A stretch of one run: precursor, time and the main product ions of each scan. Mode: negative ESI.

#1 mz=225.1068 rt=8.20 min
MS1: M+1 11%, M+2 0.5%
106.0289 (2), 107.0364 (2), 122.0238 (2), 137.0346 (41), 146.0481 (1), 150.0185 (1), 152.0453 (20), 152.0570 (3), 178.0252 (1), 178.1060 (1), 182.1007 (16), 207.0960 (2), 225.1069 (100)

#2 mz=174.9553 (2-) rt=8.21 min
118.9651 (19), 146.9601 (100), 174.9553 (9)

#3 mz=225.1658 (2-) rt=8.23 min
106.0289 (3), 107.0365 (5), 122.0238 (5), 122.0470 (2), 137.0346 (100), 150.0186 (3), 152.0453 (44), 178.0253 (3), 178.1063 (3), 182.1008 (33), 207.0959 (5)

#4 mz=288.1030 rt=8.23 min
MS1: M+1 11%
61.9871 (100)

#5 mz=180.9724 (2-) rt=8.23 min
65.1441 (2), 92.9926 (35), 112.9845 (97), 136.9826 (100), 147.6236 (2), 180.9727 (25)

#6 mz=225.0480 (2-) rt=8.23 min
57.0526 (2), 106.0286 (2), 107.0363 (5), 122.0236 (6), 122.0471 (2), 137.0346 (100), 150.0188 (4), 152.0454 (50), 152.0571 (7), 153.0634 (3), 178.0253 (3), 178.1062 (2), 182.1007 (40), 207.0963 (6)

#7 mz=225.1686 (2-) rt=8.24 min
106.0287 (2), 107.0364 (4), 122.0235 (6), 137.0346 (100), 150.0185 (5), 152.0454 (50), 153.0631 (4), 178.1065 (2), 182.1008 (39), 207.0962 (5)

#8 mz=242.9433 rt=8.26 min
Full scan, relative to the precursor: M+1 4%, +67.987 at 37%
118.9650 (4), 146.9602 (65), 174.9553 (100)

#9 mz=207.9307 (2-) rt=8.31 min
52.1800 (4), 76.6129 (5), 87.9241 (73), 88.9320 (7), 90.9479 (6), 102.1694 (5), 103.9190 (100), 104.9270 (14), 105.9347 (10), 106.9428 (6), 113.3286 (5), 118.9423 (7), 123.9449 (13), 145.9279 (5), 168.0119 (5), 179.9353 (26)

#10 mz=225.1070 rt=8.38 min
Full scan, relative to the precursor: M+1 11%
122.0239 (2), 137.0345 (43), 152.0454 (15), 152.0569 (2), 153.0637 (1), 178.0250 (1), 182.1007 (14), 207.0955 (1), 225.1069 (100)

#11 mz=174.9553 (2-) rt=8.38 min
118.9651 (22), 146.9602 (100), 174.9554 (9)

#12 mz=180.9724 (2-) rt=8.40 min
57.1113 (3), 65.3660 (2), 65.3696 (3), 69.2813 (2), 83.4365 (2), 92.9186 (3), 92.9926 (33), 105.3027 (2), 112.9844 (100), 136.9825 (94), 180.9726 (20)

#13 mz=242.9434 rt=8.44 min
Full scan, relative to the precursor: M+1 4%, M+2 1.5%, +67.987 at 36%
118.9650 (4), 146.9602 (62), 174.9554 (100)

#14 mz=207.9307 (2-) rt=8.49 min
50.9198 (5), 52.8194 (5), 55.2007 (5), 62.6557 (5), 70.1553 (5), 87.9241 (72), 88.9315 (6), 96.8133 (7), 103.7619 (5), 103.9190 (100), 104.9268 (11), 105.9348 (9), 118.9426 (9), 123.9452 (9), 133.8755 (6), 137.3562 (5), 166.0605 (7), 179.9346 (20)

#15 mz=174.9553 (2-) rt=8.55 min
118.9651 (19), 146.9601 (100), 174.9553 (9)

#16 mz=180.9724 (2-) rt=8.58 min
65.3668 (3), 92.9185 (2), 92.9925 (35), 95.7379 (2), 98.4866 (2), 112.9844 (100), 136.9825 (94), 166.8717 (2), 180.9726 (22)

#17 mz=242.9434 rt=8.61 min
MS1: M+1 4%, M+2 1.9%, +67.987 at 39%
118.9649 (3), 146.9601 (72), 168.6939 (2), 174.9553 (100)

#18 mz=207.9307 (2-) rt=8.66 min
57.2988 (6), 68.7390 (7), 87.3234 (6), 87.9241 (79), 88.9321 (6), 103.9190 (100), 104.9266 (9), 105.9343 (8), 114.2029 (8), 118.9426 (9), 123.5539 (6), 123.9457 (13), 144.9820 (6), 153.5890 (7), 163.9845 (8), 179.9357 (30), 181.2914 (6), 189.2342 (7)

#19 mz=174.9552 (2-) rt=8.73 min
116.9275 (2), 118.9650 (20), 146.9601 (100), 174.9552 (10)

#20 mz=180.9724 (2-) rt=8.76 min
92.9926 (32), 112.9844 (100), 136.9825 (94), 154.3571 (2), 180.9727 (28), 184.2072 (2)

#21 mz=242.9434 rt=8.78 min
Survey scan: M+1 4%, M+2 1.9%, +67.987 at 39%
118.9656 (5), 146.9601 (72), 174.9552 (100)

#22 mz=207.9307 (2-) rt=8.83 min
53.1849 (5), 56.0273 (5), 62.4120 (5), 87.9241 (81), 103.9190 (100), 104.9267 (12), 105.9348 (11), 106.3984 (5), 117.0236 (5), 117.7272 (6), 123.9455 (13), 126.7008 (5), 179.9355 (17)

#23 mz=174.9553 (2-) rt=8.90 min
118.9651 (21), 146.9601 (100), 174.9551 (10)

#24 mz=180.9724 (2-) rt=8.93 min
53.8552 (2), 86.0430 (3), 92.9925 (36), 109.9599 (2), 112.9844 (87), 117.9936 (2), 136.9825 (100), 178.2397 (2), 180.9730 (23)

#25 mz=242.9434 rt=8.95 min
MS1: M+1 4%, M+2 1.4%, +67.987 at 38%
118.9653 (5), 146.9600 (66), 174.9552 (100)

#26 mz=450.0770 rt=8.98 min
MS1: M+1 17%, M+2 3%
59.0126 (31), 127.0006 (11), 137.0348 (5), 162.0303 (15), 194.0564 (100), 220.0342 (7), 350.0621 (34)

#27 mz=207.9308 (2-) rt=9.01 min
50.5836 (6), 58.1897 (5), 68.5859 (5), 87.9242 (71), 103.9191 (100), 104.9267 (15), 105.9351 (11), 106.9426 (7), 123.9454 (13), 163.9856 (9), 179.9355 (23)

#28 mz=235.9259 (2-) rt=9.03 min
64.1911 (3), 66.2121 (3), 66.6520 (3), 68.2990 (3), 87.9240 (49), 88.9321 (15), 90.9477 (7), 101.9399 (6), 102.9476 (36), 103.9190 (100), 104.9266 (7), 105.9345 (9), 106.9426 (13), 145.9295 (8), 146.9376 (40), 164.9313 (14), 173.0782 (3), 190.9276 (6)

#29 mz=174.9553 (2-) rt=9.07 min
116.9272 (2), 118.9651 (21), 146.9601 (100), 174.9554 (10)

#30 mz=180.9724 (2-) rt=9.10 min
78.9968 (2), 89.0401 (2), 92.9926 (37), 112.9845 (99), 130.3829 (3), 136.9825 (100), 180.9724 (26), 183.6919 (3), 193.5613 (2)

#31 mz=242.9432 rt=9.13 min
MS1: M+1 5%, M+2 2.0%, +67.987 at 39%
118.9649 (4), 146.9601 (76), 174.9551 (100)

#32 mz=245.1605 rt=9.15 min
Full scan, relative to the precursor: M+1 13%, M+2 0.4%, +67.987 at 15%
75.9912 (1), 90.9660 (1), 107.0362 (2), 127.0288 (1), 137.0345 (44), 138.0409 (4), 151.8296 (1), 153.0517 (5), 167.9953 (1), 201.1487 (1), 202.1543 (4), 202.2008 (1), 227.1512 (2), 245.1603 (100)

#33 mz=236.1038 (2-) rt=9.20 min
107.0363 (3), 137.0345 (64), 152.0454 (7), 193.0973 (6), 236.1038 (100)

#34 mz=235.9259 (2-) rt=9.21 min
87.9242 (11), 88.9318 (4), 102.9476 (8), 103.9191 (23), 106.9424 (3), 107.0365 (5), 137.0345 (100), 145.9299 (4), 146.9375 (10), 151.0506 (2), 152.0458 (12), 164.9307 (4), 190.9278 (3), 193.0979 (9), 218.0936 (3)

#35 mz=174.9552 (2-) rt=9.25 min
118.9651 (22), 146.9601 (100), 174.9553 (11)

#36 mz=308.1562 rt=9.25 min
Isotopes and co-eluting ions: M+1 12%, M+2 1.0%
61.9871 (100)

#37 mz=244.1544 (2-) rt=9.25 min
107.0366 (1), 122.0234 (2), 137.0345 (27), 138.0410 (3), 150.0185 (1), 152.0452 (1), 153.0515 (11), 154.0694 (2), 178.0249 (1), 200.1414 (2), 201.1475 (4), 226.1431 (1), 244.1539 (100)

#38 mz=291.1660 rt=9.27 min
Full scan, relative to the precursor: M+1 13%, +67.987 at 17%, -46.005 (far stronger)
137.0348 (16), 218.2530 (28), 245.0467 (12), 245.1600 (100)

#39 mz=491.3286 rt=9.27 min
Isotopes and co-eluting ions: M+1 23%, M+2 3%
137.0347 (14), 153.0514 (4), 245.1604 (100), 247.7677 (3), 278.8105 (3)

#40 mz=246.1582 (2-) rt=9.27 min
108.0397 (5), 122.0237 (6), 123.0269 (8), 137.0346 (89), 138.0383 (100), 139.0443 (9), 151.0214 (4), 153.0518 (37), 154.0561 (39), 154.0688 (7), 155.0736 (9), 179.0284 (4), 202.1521 (13), 203.1578 (19), 228.1525 (5)

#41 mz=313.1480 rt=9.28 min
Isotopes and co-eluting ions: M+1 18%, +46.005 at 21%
137.0347 (11), 153.0512 (5), 183.0112 (4), 207.1748 (2), 245.1603 (100), 251.1655 (3), 295.1546 (3), 313.1462 (25)

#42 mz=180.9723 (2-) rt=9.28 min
56.3085 (2), 83.9723 (2), 92.9925 (35), 112.9844 (100), 136.9825 (96), 180.9726 (25), 199.1740 (2)

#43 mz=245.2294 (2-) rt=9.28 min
107.0359 (5), 122.0237 (6), 123.0533 (2), 137.0346 (100), 138.0409 (12), 150.0185 (5), 153.0516 (40), 154.0690 (7), 155.0747 (2), 178.0249 (3), 201.1475 (7), 202.1543 (13), 227.1493 (2)

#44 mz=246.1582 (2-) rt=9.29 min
108.0395 (5), 122.0235 (7), 123.0269 (6), 137.0346 (89), 138.0385 (100), 139.0444 (7), 151.0220 (6), 153.0515 (36), 154.0558 (44), 154.0686 (6), 155.0736 (10), 179.0275 (5), 202.1516 (15), 203.1578 (22), 228.1525 (6)

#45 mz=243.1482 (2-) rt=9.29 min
107.0362 (1), 121.0396 (1), 122.0233 (2), 137.0345 (26), 138.0407 (2), 150.0190 (1), 152.0443 (1), 153.0515 (10), 154.0688 (2), 155.1438 (1), 178.0241 (1), 196.1477 (1), 199.1348 (1), 200.1416 (4), 224.1295 (1), 225.1349 (1), 226.1534 (1), 243.1477 (100)

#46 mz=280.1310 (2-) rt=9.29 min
83.4500 (2), 137.0347 (9), 138.2261 (2), 153.0518 (3), 201.1481 (3), 238.0983 (2), 244.1539 (100)

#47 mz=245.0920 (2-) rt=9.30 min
107.0363 (5), 122.0231 (6), 137.0345 (100), 138.0409 (9), 150.0186 (5), 153.0517 (44), 154.0692 (5), 155.0754 (3), 178.0245 (4), 201.1474 (6), 202.1536 (13), 227.1486 (3)

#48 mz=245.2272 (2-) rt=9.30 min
107.0363 (5), 122.0235 (6), 124.4513 (2), 137.0345 (100), 138.0405 (8), 150.0185 (3), 152.0560 (2), 153.0517 (46), 154.0695 (7), 178.0249 (5), 201.1475 (8), 202.1539 (13), 227.1485 (3), 257.7582 (2)

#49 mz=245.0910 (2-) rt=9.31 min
107.0364 (5), 122.0233 (6), 123.0537 (2), 137.0345 (100), 138.0408 (10), 150.0185 (3), 153.0516 (38), 154.0692 (6), 155.0751 (2), 178.0250 (4), 201.1484 (6), 202.1539 (14), 227.1498 (3)

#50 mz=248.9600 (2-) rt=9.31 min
54.5686 (2), 61.4046 (2), 112.9844 (100), 162.8344 (2), 192.9275 (3), 205.5222 (3), 220.6007 (3), 258.8806 (3)

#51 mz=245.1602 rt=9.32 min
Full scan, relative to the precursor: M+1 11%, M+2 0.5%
66.9357 (1), 106.0283 (1), 107.0365 (1), 122.0237 (2), 137.0346 (24), 138.0409 (2), 153.0518 (11), 154.0693 (2), 178.0248 (1), 201.1482 (1), 202.1535 (4), 245.1603 (100)

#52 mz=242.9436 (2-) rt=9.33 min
107.0358 (4), 116.9276 (2), 118.9652 (5), 120.8169 (2), 122.0237 (6), 137.0345 (76), 137.6012 (2), 138.0407 (7), 146.9601 (67), 150.0181 (3), 152.0453 (4), 153.0515 (30), 154.0697 (4), 174.9553 (100), 178.0254 (3), 199.1351 (5), 200.1414 (11), 225.1378 (3)

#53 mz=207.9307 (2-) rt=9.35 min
52.0250 (5), 55.3937 (7), 58.1939 (6), 58.4087 (7), 62.5343 (5), 62.9750 (6), 69.2302 (6), 87.9242 (76), 92.9692 (7), 103.9190 (100), 104.9270 (10), 105.9350 (12), 118.9427 (7), 123.9454 (10), 179.9354 (23)

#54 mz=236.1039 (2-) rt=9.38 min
57.5050 (1), 68.5051 (1), 84.6748 (1), 106.0282 (1), 107.0367 (1), 121.0390 (1), 122.0235 (2), 137.0345 (30), 150.0189 (1), 151.0500 (3), 152.0457 (17), 178.0256 (1), 193.0973 (5), 218.0932 (1), 219.4009 (1), 232.4980 (1), 236.1037 (100)

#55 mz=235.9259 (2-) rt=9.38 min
87.9241 (31), 88.9317 (11), 101.9397 (8), 102.9479 (21), 103.9191 (62), 106.9424 (10), 107.0371 (4), 122.0236 (7), 122.0476 (5), 137.0346 (100), 145.9298 (11), 146.9377 (30), 151.0502 (12), 152.0456 (62), 164.9299 (8), 178.0248 (5), 190.9276 (8), 193.0981 (23)

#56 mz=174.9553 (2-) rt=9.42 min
116.9272 (2), 118.9651 (22), 146.9601 (100), 174.9553 (10)

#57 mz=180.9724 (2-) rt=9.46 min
57.1123 (2), 65.3676 (2), 92.9926 (29), 105.6509 (2), 112.9844 (99), 136.9825 (100), 170.4940 (2), 170.5105 (2), 180.9731 (21)

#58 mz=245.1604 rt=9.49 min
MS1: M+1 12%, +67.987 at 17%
51.9667 (1), 66.9980 (1), 122.0231 (2), 137.0346 (27), 138.0404 (2), 153.0519 (11), 154.0700 (1), 201.1473 (2), 202.1541 (5), 245.1604 (100)

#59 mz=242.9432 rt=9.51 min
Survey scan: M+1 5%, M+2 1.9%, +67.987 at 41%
118.9651 (5), 146.9603 (68), 174.9554 (100)

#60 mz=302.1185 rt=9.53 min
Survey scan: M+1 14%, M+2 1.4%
61.9871 (100), 238.1156 (3)

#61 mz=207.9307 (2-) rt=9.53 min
56.5313 (6), 62.5972 (7), 62.6709 (6), 65.0816 (7), 76.7837 (7), 87.9242 (92), 88.9320 (10), 103.9191 (100), 104.9271 (13), 105.9348 (14), 106.9423 (7), 118.9430 (8), 121.9444 (7), 123.9456 (10), 145.8296 (6), 155.4584 (7), 168.3996 (7), 179.9354 (27)

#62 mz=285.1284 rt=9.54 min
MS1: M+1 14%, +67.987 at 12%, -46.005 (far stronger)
51.9765 (13), 63.0696 (12), 155.1641 (13), 239.1220 (100)

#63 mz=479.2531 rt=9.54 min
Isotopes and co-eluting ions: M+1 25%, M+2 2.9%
72.9258 (3), 137.0344 (9), 152.0455 (8), 196.1159 (4), 239.1227 (100), 392.9724 (3)

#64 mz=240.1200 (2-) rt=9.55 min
71.0680 (6), 106.0281 (3), 107.0367 (4), 108.0395 (5), 122.0234 (7), 123.0266 (5), 137.0346 (88), 138.0384 (100), 151.0500 (7), 152.0443 (42), 153.0494 (57), 160.0919 (3), 165.0614 (5), 179.0286 (5), 193.1250 (5), 196.1162 (7), 197.1198 (60), 222.1149 (9)

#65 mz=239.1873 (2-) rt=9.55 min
71.0680 (4), 106.0287 (4), 107.0366 (5), 122.0238 (6), 137.0346 (100), 150.0187 (4), 151.0508 (8), 152.0455 (63), 164.0582 (3), 178.0248 (4), 192.1218 (2), 196.1166 (41), 221.1111 (7)

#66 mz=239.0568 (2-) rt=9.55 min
71.0682 (4), 106.0285 (4), 107.0365 (4), 122.0239 (6), 137.0346 (100), 150.0183 (5), 151.0500 (9), 152.0455 (63), 164.0587 (5), 178.0251 (4), 192.1219 (2), 196.1165 (37), 221.1120 (6)

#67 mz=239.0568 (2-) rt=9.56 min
71.0680 (4), 106.0285 (3), 107.0365 (5), 122.0236 (7), 122.0473 (2), 137.0346 (100), 146.0474 (3), 150.0186 (4), 151.0500 (8), 152.0455 (63), 159.0883 (2), 164.0579 (4), 178.0248 (3), 192.1216 (3), 196.1163 (34), 221.1119 (4)

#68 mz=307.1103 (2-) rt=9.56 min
137.0345 (13), 152.0457 (10), 196.1155 (5), 239.1227 (100)

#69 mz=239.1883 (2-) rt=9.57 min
71.0680 (5), 106.0283 (5), 107.0362 (5), 122.0236 (5), 137.0345 (100), 146.0470 (3), 150.0190 (3), 151.0496 (8), 152.0454 (65), 164.0578 (5), 178.0245 (4), 196.1164 (42), 221.1119 (5)

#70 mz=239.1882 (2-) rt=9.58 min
71.0682 (5), 92.0256 (2), 106.0285 (2), 107.0366 (4), 116.6312 (2), 122.0232 (9), 122.0468 (3), 137.0346 (100), 146.0466 (3), 150.0184 (5), 151.0506 (9), 152.0456 (62), 164.0578 (5), 178.0249 (4), 192.1222 (2), 196.1165 (38), 221.1115 (4)

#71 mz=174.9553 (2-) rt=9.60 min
116.9274 (3), 118.9651 (21), 146.9601 (100), 174.9553 (9)

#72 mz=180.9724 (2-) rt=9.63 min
63.0123 (2), 65.3695 (2), 92.9926 (35), 106.8213 (2), 112.9845 (100), 136.9825 (96), 137.0137 (3), 180.9723 (22), 186.9398 (2)

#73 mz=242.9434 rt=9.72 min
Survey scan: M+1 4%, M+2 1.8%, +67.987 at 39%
118.9647 (6), 146.9601 (67), 174.9552 (100)

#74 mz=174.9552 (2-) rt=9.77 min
116.9275 (2), 118.9650 (22), 146.9600 (100), 174.9552 (10)

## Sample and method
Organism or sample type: Homo sapiens
Mass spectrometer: Thermo Q Exactive HF hybrid Orbitrap
Sample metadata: method: reversed phase C18, negative mode, targeted PRM, derivatized SCFA; material: stool; clinical group: no peanut allergy; time: infancy; treatment: control_infant; chromatography: Reversed phase; Acquity BEH C18 (150 x 2mm, 1.7um)
Data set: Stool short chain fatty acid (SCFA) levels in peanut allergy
